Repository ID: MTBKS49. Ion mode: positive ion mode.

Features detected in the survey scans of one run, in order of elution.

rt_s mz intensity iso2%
433 209.117 5.6e1 -
434 147.935 9.6e1 -
434 140.995 9.5e1 -
434 186.974 8.9e1 -
435 142.989 3.6e1 -
436 186.980 7.5e1 -
436 141.961 6.6e1 -
436 114.956 3.4e1 -
437 142.990 3.8e1 -
438 158.963 9.0e1 -
439 226.180 6.3e1 -
440 435.115 1.1e2 -
440 322.990 8.6e1 -
440 324.990 4.2e1 -
440 437.115 5.4e1 -
440 324.987 3.7e1 -
441 364.019 3.7e1 -
445 141.958 6.0e1 -
445 698.262 4.0e1 -
447 140.991 1.2e2 -
447 125.966 6.8e1 -
447 142.990 4.7e1 -
448 186.980 7.4e1 -
449 139.989 6.1e1 -
451 178.991 5.7e1 -
451 111.520 3.8e1 -
451 432.004 3.8e1 -
452 286.957 5.9e1 -
452 284.960 5.2e1 -
453 100.956 3.4e1 -
455 846.334 7.6e1 -
456 227.125 6.6e1 -
459 119.960 3.8e1 -
459 297.081 3.7e1 -
460 140.953 1.0e2 -
460 100.959 4.0e1 -
461 114.959 4.3e1 -
462 141.960 5.5e1 -
465 149.024 3.5e1 -
468 562.138 3.4e1 -
468 408.988 5.0e1 -
471 154.967 7.1e1 -
471 133.931 3.5e1 -
473 142.990 4.4e1 -
475 140.953 1.1e2 -
475 182.962 6.5e1 -
478 141.984 3.4e1 -
479 140.992 8.8e1 -
480 408.990 1.4e2 -
480 231.047 3.6e1 -
480 112.016 1.2e2 -
480 523.115 9.7e1 -
480 125.966 6.5e1 -
481 335.061 7.1e1 -
482 317.053 6.7e1 -
482 178.991 5.5e1 -
482 141.956 4.6e1 -
483 149.024 4.3e1 -
485 522.122 4.1e1 -
485 482.223 4.7e1 -
488 135.973 3.5e1 -
489 141.959 5.7e1 -
490 140.996 8.7e1 -
490 100.959 4.1e1 -
492 228.194 4.7e1 -
492 443.269 3.5e1 -
493 133.932 4.4e1 -
494 297.082 3.6e1 -
495 187.927 3.4e1 -
496 944.350 3.6e1 -
496 186.982 6.4e1 -
496 465.683 4.8e1 -
496 142.990 3.7e1 -
497 637.264 3.9e1 -
498 181.123 3.9e1 -
499 141.984 4.5e1 -
499 142.994 3.5e1 -
499 944.359 3.4e1 -
500 158.155 3.4e1 -
501 186.977 8.0e1 -
501 113.965 5.4e1 -
503 100.959 4.3e1 -
503 153.959 3.6e1 -
504 281.171 5.3e1 -
504 637.278 3.7e1 -
504 119.959 3.9e1 -
506 182.965 5.5e1 -
506 142.988 4.0e1 -
507 178.992 6.0e1 -
508 140.990 1.0e2 -
511 140.997 7.1e1 -
511 149.025 4.3e1 -
514 186.977 8.0e1 -
514 182.963 7.6e1 -
515 221.174 7.4e1 -
516 100.960 4.0e1 -
516 236.165 4.8e1 -
517 141.958 4.7e1 -
517 147.934 9.7e1 -
517 141.985 4.1e1 -
